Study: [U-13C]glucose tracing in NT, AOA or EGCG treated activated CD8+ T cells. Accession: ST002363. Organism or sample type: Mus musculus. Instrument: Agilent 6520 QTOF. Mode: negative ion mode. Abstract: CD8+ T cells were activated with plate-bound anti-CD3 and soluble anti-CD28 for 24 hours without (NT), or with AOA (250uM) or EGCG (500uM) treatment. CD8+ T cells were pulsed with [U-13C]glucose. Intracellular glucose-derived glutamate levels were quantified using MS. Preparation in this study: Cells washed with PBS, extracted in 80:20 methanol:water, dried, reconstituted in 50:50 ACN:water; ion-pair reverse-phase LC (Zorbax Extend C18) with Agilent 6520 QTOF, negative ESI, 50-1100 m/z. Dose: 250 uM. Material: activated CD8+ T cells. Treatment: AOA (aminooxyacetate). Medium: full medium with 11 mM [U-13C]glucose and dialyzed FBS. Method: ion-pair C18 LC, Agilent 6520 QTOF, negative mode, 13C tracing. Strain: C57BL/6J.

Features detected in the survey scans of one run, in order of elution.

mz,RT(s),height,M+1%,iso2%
297.058,444,1.5e3,-,-
625.065,444,1.4e3,-,-
560.042,444,2.0e3,-,-
463.069,444,1.6e3,-,-
921.193,444,1.5e3,43,-
784.122,444,1.5e3,-,-
399.033,444,1.3e3,-,-
296.056,444,1.6e3,-,-
357.027,444,1.5e3,-,-
399.025,444,1.3e3,-,-
664.126,444,1.3e3,-,-
582.024,445,1.7e3,-,-
741.080,445,1.3e3,-,-
197.969,445,1.6e3,-,-
288.085,445,2.8e3,-,-
402.077,445,1.2e3,-,-
324.072,446,1.2e3,-,-
410.058,447,1.2e3,-,-
306.072,447,2.2e3,-,-
494.167,448,2.4e3,-,-
440.054,448,1.3e3,-,-
462.053,448,1.3e3,-,-
388.123,450,1.4e3,-,-
321.130,450,1.4e3,-,-
176.937,451,1.2e3,-,-
467.141,451,4.0e3,-,-
194.947,451,1.7e3,-,-
391.122,452,3.5e3,-,-
399.154,452,3.0e3,-,-
353.149,452,2.0e3,-,-
226.983,452,1.1e3,-,-
216.927,453,1.7e3,-,-
69.068,453,1.3e3,-,-
352.067,454,1.8e3,-,-
346.055,455,1.8e3,-,-
307.114,455,3.0e3,-,-
313.134,455,1.4e3,-,-
226.980,455,1.2e3,-,-
329.076,456,4.3e3,24,-
154.928,456,1.6e3,-,-
114.990,456,1.3e3,-,-
174.948,457,1.2e3,-,-
69.069,457,1.3e3,-,-
296.056,457,1.2e3,-,-
180.974,457,1.2e3,-,-
258.038,458,1.9e3,-,-
164.956,458,4.5e3,-,-
343.086,459,1.5e3,-,-
237.991,459,1.3e3,-,-
132.867,460,1.4e3,-,-
174.950,460,1.2e3,-,-
333.029,460,1.1e3,-,-
560.139,460,1.2e3,-,-
437.033,462,2.6e3,24,-
375.032,462,1.2e3,-,-
385.063,462,2.6e3,-,-
415.050,462,2.3e3,-,-
316.073,462,1.9e3,-,-
375.036,463,1.3e3,-,-
226.980,463,1.3e3,-,-
69.069,463,1.3e3,-,-
174.950,463,1.2e3,-,-
102.956,464,2.0e3,-,-
382.120,465,1.9e3,-,-
427.156,466,1.9e3,-,-
437.183,466,2.4e3,27,-
314.124,466,1.7e3,-,-
619.303,467,3.7e3,33,10
309.079,467,2.9e3,-,-
287.097,467,4.2e3,-,-
211.078,467,2.6e3,-,-
565.290,467,3.1e3,-,-
272.085,467,1.2e3,-,-
334.124,468,2.2e3,-,-
154.973,468,2.1e3,-,-
336.105,468,1.2e3,-,-
489.155,468,2.5e3,-,-
391.041,468,1.5e3,-,-
331.055,469,1.2e3,-,-
296.056,470,2.8e3,-,-
350.157,470,1.2e3,-,-
290.036,471,1.9e3,-,-
212.021,471,1.8e3,-,-
222.049,471,3.0e3,-,-
274.020,471,2.2e3,-,-
252.039,471,2.0e3,-,-
393.108,471,1.3e3,-,-
331.112,472,2.4e3,-,-
225.097,472,1.2e3,-,-
213.085,473,4.2e3,-,-
119.036,473,2.1e3,-,-
203.057,473,1.3e3,-,-
281.071,473,1.4e3,-,-
203.054,473,1.2e3,-,-
204.970,474,1.4e3,-,-
69.068,474,1.3e3,-,-
216.926,476,1.3e3,-,-
131.081,477,1.5e3,-,-
226.980,479,1.2e3,-,-
226.983,479,1.2e3,-,-
164.956,479,3.8e3,-,-
327.067,479,2.0e3,-,-
102.955,479,1.5e3,-,-
180.973,480,1.4e3,-,-
154.972,480,1.4e3,-,-
154.927,480,1.2e3,-,-
134.865,481,1.2e3,-,-
290.065,482,3.2e3,-,-
116.928,482,2.3e3,-,-
174.950,482,1.1e3,-,-
226.980,483,1.3e3,-,-
467.138,483,1.4e3,-,-
265.040,483,1.9e3,-,-
259.020,484,1.6e3,-,-
426.129,484,1.2e3,-,-
655.110,485,4.0e3,45,56
638.149,485,2.8e3,-,-
640.164,485,1.5e3,40,-
643.180,485,1.2e3,-,-
645.187,486,1.6e3,-,-
193.026,486,2.6e3,-,-
639.149,486,1.6e3,-,-
637.138,486,4.4e3,-,-
709.108,486,1.8e3,34,62
654.194,486,1.7e3,-,-
658.116,486,1.2e3,-,-
191.019,487,3.0e3,-,-
665.063,487,1.7e3,-,-
296.040,487,1.5e3,-,-
306.075,487,1.4e3,-,-
429.088,488,4.1e3,41,16
469.043,489,1.7e3,34,43
545.034,489,1.2e3,-,-
239.016,489,4.2e3,-,-
69.069,491,1.3e3,-,-
164.956,493,3.2e3,-,-
437.082,493,1.3e3,-,-
458.064,493,1.8e3,-,-
180.974,493,1.4e3,-,-
347.105,494,2.6e3,29,-
337.075,494,1.6e3,-,-
134.865,496,1.4e3,-,-
132.867,497,1.5e3,-,-
472.050,497,1.9e3,-,-
467.033,498,1.6e3,-,-
458.117,498,1.6e3,-,-
452.075,498,3.1e3,-,-
453.076,499,1.3e3,-,-
412.113,499,3.0e3,-,-
601.214,500,1.6e3,27,28
618.148,502,2.7e3,34,-
457.134,503,2.2e3,-,-
226.981,505,1.2e3,-,-
552.092,505,1.5e3,-,-
770.110,506,1.7e3,-,-
547.076,506,1.9e3,-,-
740.121,507,1.3e3,26,-
432.086,507,1.2e3,-,-
549.083,507,2.8e3,-,-
545.070,508,4.4e3,22,-
672.134,508,2.1e3,-,-
572.069,508,1.2e3,-,-
162.839,509,1.5e3,-,-
547.077,509,1.4e3,-,-
154.973,509,1.4e3,-,-
340.858,510,4.4e3,12,67
148.929,510,3.3e3,-,-
198.894,510,1.7e3,-,-
344.850,510,1.4e3,-,-
138.894,510,1.4e3,-,-
104.929,510,2.4e3,-,-
338.859,510,2.2e3,-,-
180.899,511,2.3e3,-,-
240.909,511,1.4e3,-,-
136.907,511,2.1e3,-,-
308.904,511,3.1e3,26,-
258.916,511,1.2e3,-,-
356.893,511,1.2e3,-,-
296.879,511,2.0e3,25,-
420.888,512,2.7e3,45,67
294.879,512,2.5e3,-,-
418.889,512,2.2e3,36,-
408.935,512,1.3e3,-,-
116.986,513,1.4e3,-,-
278.924,513,2.2e3,-,-
275.959,513,2.0e3,-,-
392.914,513,1.3e3,-,-
262.929,514,4.3e3,-,-
454.927,514,1.7e3,46,-
390.926,514,1.7e3,-,-
115.990,514,1.3e3,-,-
238.859,514,1.3e3,-,-
148.948,514,4.1e3,-,-
264.928,514,2.8e3,28,-
501.921,514,1.7e3,-,-
246.961,514,1.3e3,-,-
322.941,514,3.7e3,-,-
957.970,514,3.1e3,-,-
956.975,514,2.0e3,-,-
324.940,514,1.6e3,26,-
